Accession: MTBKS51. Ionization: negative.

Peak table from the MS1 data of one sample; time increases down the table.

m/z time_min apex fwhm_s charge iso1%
162.843 12.24 2.3e1 7 - -
144.923 12.24 1.0e1 4 - -
153.874 12.24 1.0e1 3 - -
195.816 12.24 2.0e1 4 - -
102.948 12.24 1.6e1 5 - -
129.873 12.24 5.1e0 3 - -
141.873 12.25 1.0e1 5 - -
172.833 12.26 2.1e1 7 - -
199.858 12.26 1.1e1 3 - -
146.935 12.26 9.1e0 10 - -
127.874 12.27 1.2e1 5 - -
141.867 12.27 9.0e0 5 - -
118.990 12.28 7.1e0 4 - -
134.898 12.29 2.8e1 5 - -
311.171 12.30 2.2e1 4 - -
117.931 12.30 2.9e1 9 - -
485.289 12.30 2.4e1 12 - -
195.811 12.30 2.1e1 15 - -
135.898 12.30 8.1e0 6 - -
123.902 12.31 8.1e0 4 - -
189.864 12.32 5.1e0 5 - -
157.929 12.32 4.1e0 4 - -
136.894 12.33 1.3e1 4 - -
144.912 12.33 8.1e0 8 - -
160.845 12.34 2.1e1 5 - -
162.985 12.34 1.2e1 5 - -
146.936 12.34 1.0e1 3 - -
317.780 12.34 4.3e0 3 - -
128.881 12.34 4.1e0 6 - -
134.894 12.35 3.4e1 10 - -
405.275 12.35 2.5e1 6 - -
125.933 12.35 1.8e1 9 - -
112.978 12.35 5.9e0 4 - -
168.833 12.36 1.2e1 7 - -
206.969 12.36 9.1e0 4 - -
183.021 12.37 9.5e0 4 - -
311.177 12.38 3.5e1 3 - -
485.278 12.39 2.5e1 5 - -
265.148 12.41 1.1e1 7 - -
146.936 12.41 9.1e0 6 - -
103.923 12.41 6.1e0 5 - -
210.819 12.42 7.1e0 4 - -
270.872 12.42 6.1e0 4 - -
113.923 12.42 5.1e0 4 - -
117.927 12.43 3.3e1 13 - -
145.935 12.43 5.1e0 3 - -
183.020 12.45 7.9e0 4 - -
118.991 12.45 7.9e0 11 - -
174.833 12.46 1.3e1 6 - -
141.872 12.46 8.1e0 2 - -
128.930 12.46 5.1e0 3 - -
122.892 12.46 4.1e0 4 - -
137.009 12.47 2.9e1 54 - -
162.840 12.47 2.3e1 8 - -
405.270 12.48 2.5e1 5 - -
172.831 12.49 2.0e1 7 - -
216.852 12.49 1.1e1 3 - -
162.982 12.49 8.4e0 6 - -
103.918 12.49 8.1e0 5 - -
206.831 12.49 6.1e0 6 - -
125.930 12.50 1.6e1 4 - -
159.869 12.52 1.3e1 4 - -
178.981 12.52 6.1e0 5 - -
136.897 12.52 2.0e1 5 - -
144.926 12.52 9.1e0 3 - -
817.504 12.52 7.1e0 6 - -
207.845 12.53 7.1e0 3 - -
197.813 12.54 2.7e1 12 - -
174.866 12.54 1.1e1 5 - -
168.838 12.56 2.3e1 6 - -
485.280 12.57 4.0e1 7 - -
134.990 12.57 1.0e1 7 - -
143.871 12.58 7.1e0 7 - -
100.932 12.59 3.9e1 59 - -
381.216 12.59 8.5e0 3 - -
117.931 12.60 2.4e1 5 - -
112.988 12.60 1.2e1 3 - -
172.830 12.61 2.4e1 13 - -
136.895 12.61 1.3e1 5 - -
146.943 12.61 7.1e0 4 - -
197.808 12.63 2.4e1 6 - -
125.932 12.63 1.9e1 9 - -
144.922 12.63 9.1e0 3 - -
102.946 12.63 1.7e1 5 - -
162.842 12.64 2.0e1 7 - -
159.877 12.64 8.1e0 8 - -
637.155 12.64 6.3e0 2 - -
713.188 12.64 5.1e0 4 - -
199.803 12.65 1.4e1 3 - -
118.992 12.65 6.9e0 3 - -
136.873 12.66 5.1e0 4 - -
160.847 12.67 2.4e1 11 - -
162.982 12.69 1.2e1 4 - -
199.807 12.69 1.2e1 5 - -
134.983 12.69 7.8e0 7 - -
113.930 12.69 7.1e0 6 - -
197.811 12.70 2.4e1 22 - -
206.982 12.70 1.0e1 3 - -
199.855 12.71 1.6e1 2 - -
174.830 12.71 1.2e1 4 - -
120.905 12.71 4.1e0 3 - -
141.868 12.72 7.0e0 6 - -
101.941 12.72 6.1e0 7 - -
168.841 12.74 1.9e1 6 - -
112.986 12.74 8.1e0 6 - -
190.926 12.74 5.1e0 4 - -
169.892 12.75 7.1e0 6 - -
103.922 12.76 7.1e0 9 - -
160.842 12.77 2.3e1 5 - -
144.922 12.77 1.7e1 4 - -
102.950 12.77 1.6e1 6 - -
182.862 12.77 7.1e0 4 - -
205.839 12.77 6.6e0 5 - -
101.930 12.77 6.1e0 4 - -
187.984 12.77 4.1e0 3 - -
172.834 12.79 3.1e1 4 - -
135.899 12.79 8.1e0 3 - -
741.450 12.79 7.1e0 6 - -
189.857 12.79 4.1e0 3 - -
160.846 12.80 2.5e1 8 - -
195.810 12.80 1.7e1 4 - -
161.873 12.80 1.1e1 5 - -
126.887 12.80 4.1e0 3 - -
208.840 12.81 6.1e0 5 - -
127.873 12.84 1.6e1 13 - -
713.159 12.84 7.1e0 7 - -
141.873 12.84 6.1e0 6 - -
178.978 12.84 5.1e0 4 - -
311.174 12.85 3.8e1 7 - -
197.808 12.85 2.2e1 6 - -
101.929 12.85 1.2e1 2 - -
134.893 12.86 3.3e1 6 - -
136.894 12.86 1.9e1 4 - -
117.928 12.87 2.7e1 11 - -
162.844 12.87 1.9e1 6 - -
123.901 12.87 9.1e0 6 - -
118.904 12.87 9.1e0 5 - -
189.861 12.87 5.1e0 6 - -
125.869 12.88 1.3e1 4 - -
163.858 12.88 1.2e1 9 - -
172.831 12.89 2.3e1 8 - -
223.820 12.90 5.1e0 3 - -
170.834 12.91 3.0e1 18 - -
125.929 12.91 2.2e1 9 - -
206.834 12.91 7.1e0 4 - -
145.929 12.91 6.8e0 4 - -
405.268 12.92 2.7e1 9 - -
164.834 12.92 6.1e0 7 - -
125.876 12.93 2.0e1 13 - -
293.192 12.93 7.1e0 6 - -
127.875 12.95 1.1e1 5 - -
178.979 12.95 9.1e0 5 - -
113.925 12.95 8.2e0 4 - -
195.817 12.96 1.8e1 8 - -
136.895 12.96 1.6e1 5 - -
172.836 12.96 2.8e1 5 - -
309.177 12.96 2.0e1 7 - -
102.950 12.97 1.5e1 6 - -
197.861 12.97 5.1e0 5 - -
155.863 12.97 4.1e0 5 - -
143.989 12.97 4.1e0 6 - -
174.828 12.99 2.1e1 7 - -
486.295 12.99 2.0e1 7 - -
118.931 13.00 1.0e1 5 - -
141.869 13.00 8.1e0 6 - -
137.896 13.00 3.0e0 5 - -
263.162 13.02 1.6e1 5 - -
180.863 13.02 7.3e0 5 - -
187.978 13.02 6.1e0 3 - -
207.838 13.04 6.1e0 4 - -
199.801 13.05 9.1e0 5 - -
134.896 13.06 3.5e1 19 - -
406.269 13.06 1.0e1 7 - -
299.259 13.06 9.1e0 8 - -
401.818 13.06 8.1e0 4 - -
117.929 13.07 3.8e1 16 - -
309.177 13.07 1.6e1 4 - -
128.930 13.07 7.6e0 5 - -
125.875 13.08 1.5e1 5 - -
161.876 13.08 8.2e0 7 - -
187.853 13.08 6.7e0 3 - -
144.923 13.09 1.5e1 5 - -
112.984 13.09 8.3e0 16 - -
176.833 13.09 5.1e0 6 - -
118.929 13.10 1.8e1 5 - -
137.007 13.11 2.7e1 8 - -
101.933 13.11 1.3e1 11 - -
172.834 13.12 2.5e1 9 - -
102.949 13.12 1.4e1 5 - -
159.874 13.12 7.1e0 4 - -
234.826 13.12 4.1e0 8 - -
110.937 13.12 4.1e0 5 - -
816.489 13.13 1.1e1 8 - -
405.267 13.15 2.7e1 10 - -
127.873 13.15 1.1e1 3 - -
321.778 13.15 3.0e0 6 - -
815.497 13.16 1.6e1 3 - -
206.976 13.17 1.1e1 4 - -
216.855 13.17 9.3e0 6 - -
134.993 13.17 7.1e0 5 - -
162.984 13.19 8.1e0 4 - -
199.852 13.20 2.0e1 3 - -
263.173 13.20 2.0e1 4 - -
144.931 13.20 1.0e1 6 - -
406.265 13.20 9.1e0 8 - -
135.897 13.20 7.1e0 4 - -
206.968 13.20 7.1e0 7 - -
243.799 13.20 4.1e0 4 - -
170.835 13.21 3.4e1 15 - -
136.895 13.21 1.6e1 5 - -
114.940 13.21 1.2e1 7 - -
161.864 13.21 7.1e0 3 - -
134.898 13.22 3.5e1 3 - -
172.831 13.22 3.3e1 4 - -
112.988 13.22 9.1e0 5 - -
542.748 13.22 4.6e0 4 - -
263.164 13.23 2.7e1 5 - -
174.867 13.23 1.2e1 4 - -
180.862 13.23 7.2e0 5 - -
816.518 13.23 6.1e0 4 - -
125.872 13.24 9.5e0 9 - -
300.862 13.24 4.1e0 4 - -
163.867 13.25 9.8e0 4 - -
162.991 13.25 7.1e0 5 - -
136.890 13.26 1.9e1 9 - -
134.892 13.28 3.7e1 3 - -
195.815 13.28 1.6e1 6 - -
457.788 13.28 4.1e0 3 - -
208.834 13.28 9.1e0 5 - -
114.936 13.29 1.6e1 7 - -
134.987 13.29 6.1e0 4 - -
112.984 13.30 1.1e1 5 - -
465.294 13.30 1.0e1 4 - -
178.977 13.30 4.1e0 4 - -
293.188 13.31 9.1e0 3 - -
103.925 13.32 5.1e0 3 - -
118.014 13.32 4.1e0 6 - -
925.277 13.32 4.1e0 3 - -
486.297 13.33 2.5e1 4 - -
135.890 13.33 8.1e0 6 - -
169.900 13.33 3.0e0 4 - -
125.931 13.34 1.8e1 7 - -
160.843 13.34 1.6e1 4 - -
801.436 13.34 4.4e0 5 - -
172.831 13.36 2.7e1 7 - -
118.907 13.36 6.8e0 5 - -
241.797 13.36 6.1e0 4 - -
199.853 13.37 2.5e1 8 - -
206.980 13.37 7.9e0 3 - -
174.830 13.38 1.7e1 3 - -
405.270 13.39 2.8e1 24 - -
815.481 13.39 2.3e1 5 - -
309.180 13.39 7.1e0 4 - -
265.143 13.39 7.1e0 6 - -
208.818 13.41 9.1e0 4 - -
174.871 13.41 7.1e0 3 - -
129.943 13.41 4.1e0 3 - -
397.223 13.41 3.0e0 5 - -
137.008 13.42 2.6e1 16 - -
197.812 13.42 1.5e1 4 - -
127.871 13.43 7.1e0 5 - -
162.840 13.44 1.2e1 4 - -
216.856 13.44 1.0e1 10 - -
293.180 13.45 1.2e1 7 - -
180.862 13.45 8.2e0 5 - -
270.861 13.45 6.1e0 4 - -
176.862 13.45 5.1e0 4 - -
128.928 13.46 7.3e0 12 - -
125.873 13.47 9.1e0 4 - -
118.995 13.47 4.1e0 9 - -
195.805 13.48 1.3e1 4 - -
339.203 13.48 9.0e0 5 - -
831.466 13.48 4.1e0 4 - -
125.925 13.49 1.7e1 3 - -
199.857 13.50 2.8e1 5 - -
118.932 13.51 1.8e1 6 - -
206.966 13.51 6.1e0 4 - -
168.840 13.52 2.4e1 10 - -
114.936 13.52 1.9e1 5 - -
125.871 13.55 7.1e0 6 - -
155.869 13.55 6.1e0 5 - -
163.865 13.56 1.1e1 4 - -
174.829 13.56 1.2e1 3 - -
265.152 13.57 9.1e0 6 - -
201.851 13.57 8.1e0 8 - -
339.188 13.57 7.3e0 4 - -
172.834 13.58 2.8e1 9 - -
127.874 13.58 8.1e0 3 - -
135.892 13.59 9.1e0 7 - -
325.184 13.60 1.9e1 5 - -
125.931 13.60 1.7e1 6 - -
353.207 13.60 1.4e1 11 - -
713.172 13.60 1.0e1 4 - -
170.834 13.61 3.4e1 13 - -
486.290 13.61 2.1e1 6 - -
113.920 13.61 7.1e0 2 - -
134.895 13.61 3.9e1 17 - -
162.842 13.61 1.3e1 7 - -
465.296 13.61 6.1e0 4 - -
292.774 13.62 5.1e0 5 - -
102.950 13.63 1.5e1 4 - -
195.815 13.63 1.1e1 4 - -
199.853 13.64 2.6e1 4 - -
321.212 13.64 6.1e0 3 - -
270.867 13.65 9.1e0 5 - -
241.805 13.65 4.1e0 6 - -
194.831 13.65 3.0e0 5 - -
168.841 13.66 2.8e1 6 - -
200.859 13.66 1.7e1 3 - -
174.827 13.66 1.1e1 4 - -
207.835 13.66 5.1e0 5 - -
325.179 13.67 1.4e1 5 - -
311.175 13.67 1.1e1 5 - -
173.893 13.67 3.0e0 4 - -
112.988 13.68 1.1e1 7 - -
265.151 13.68 7.1e0 3 - -
741.453 13.68 6.1e0 4 - -
153.859 13.68 5.1e0 4 - -
114.940 13.69 1.7e1 6 - -
405.265 13.71 2.6e1 8 - -
168.835 13.71 2.0e1 3 - -
816.506 13.71 1.4e1 10 - -
128.937 13.71 5.7e0 4 - -
137.011 13.72 2.0e1 4 - -
293.184 13.72 1.6e1 10 - -
158.942 13.72 3.0e0 5 - -
101.936 13.72 1.1e1 4 - -
118.903 13.73 7.4e0 3 - -
263.164 13.73 7.1e0 8 - -
172.837 13.74 2.4e1 4 - -
136.890 13.74 2.3e1 4 - -
835.499 13.74 6.1e0 4 - -
114.938 13.75 2.0e1 6 - -
189.854 13.75 9.1e0 6 - -
486.287 13.76 1.3e1 8 - -
113.926 13.76 9.1e0 8 - -
178.857 13.76 6.0e0 4 - -
104.927 13.76 4.1e0 10 - -
325.191 13.77 2.2e1 5 - -
405.273 13.78 2.9e1 8 - -
101.930 13.78 9.1e0 3 - -
406.282 13.78 6.8e0 4 - -
199.854 13.78 1.8e1 5 - -
195.813 13.78 1.5e1 3 - -
197.810 13.79 1.5e1 13 - -
168.835 13.80 2.4e1 3 - -
183.022 13.80 6.1e0 5 - -
895.521 13.81 3.0e0 5 - -
172.834 13.83 3.1e1 5 - -
137.008 13.83 2.2e1 12 - -
485.285 13.84 3.2e1 6 - -
195.812 13.85 1.0e1 4 - -
118.897 13.85 8.1e0 3 - -
341.721 13.85 6.1e0 7 - -
127.867 13.85 4.1e0 3 - -
721.550 13.85 4.1e0 4 - -
102.938 13.86 1.9e1 5 - -
136.895 13.87 2.3e1 9 - -
168.839 13.88 2.6e1 12 - -
200.855 13.88 1.9e1 5 - -
272.798 13.88 9.1e0 3 - -
128.932 13.88 6.4e0 4 - -
208.825 13.89 1.2e1 5 - -
112.985 13.89 1.2e1 9 - -
135.897 13.89 6.1e0 6 - -
142.939 13.89 4.1e0 6 - -
321.210 13.89 1.1e1 5 - -
162.988 13.89 6.1e0 3 - -
138.899 13.89 4.1e0 3 - -
174.828 13.90 1.2e1 4 - -
205.842 13.90 3.0e0 4 - -
161.869 13.92 1.3e1 6 - -
758.540 13.92 4.1e0 5 - -
234.824 13.93 9.1e0 5 - -
153.880 13.93 6.5e0 5 - -
216.850 13.94 1.4e1 6 - -
180.868 13.94 7.1e0 3 - -
137.011 13.94 1.9e1 2 - -
339.206 13.95 8.1e0 5 - -
405.267 13.96 2.8e1 9 - -
272.792 13.97 8.0e0 6 - -
189.858 13.97 7.1e0 3 - -
175.867 13.97 6.1e0 7 - -
174.868 13.98 1.9e1 3 - -
485.290 13.99 3.2e1 4 - -
184.866 13.99 8.2e0 3 - -
136.892 14.00 2.3e1 11 - -
118.904 14.00 8.8e0 4 - -
485.281 14.00 2.9e1 5 - -
815.489 14.00 2.3e1 5 - -
120.899 14.00 9.0e0 4 - -
197.857 14.00 8.1e0 4 - -
125.878 14.00 7.1e0 3 - -
197.814 14.01 1.3e1 2 - -
705.457 14.02 1.2e1 4 - -
129.937 14.02 7.1e0 2 - -
119.916 14.02 3.0e0 4 - -
174.828 14.03 1.0e1 6 - -
406.276 14.03 8.1e0 6 - -
182.859 14.03 6.1e0 5 - -
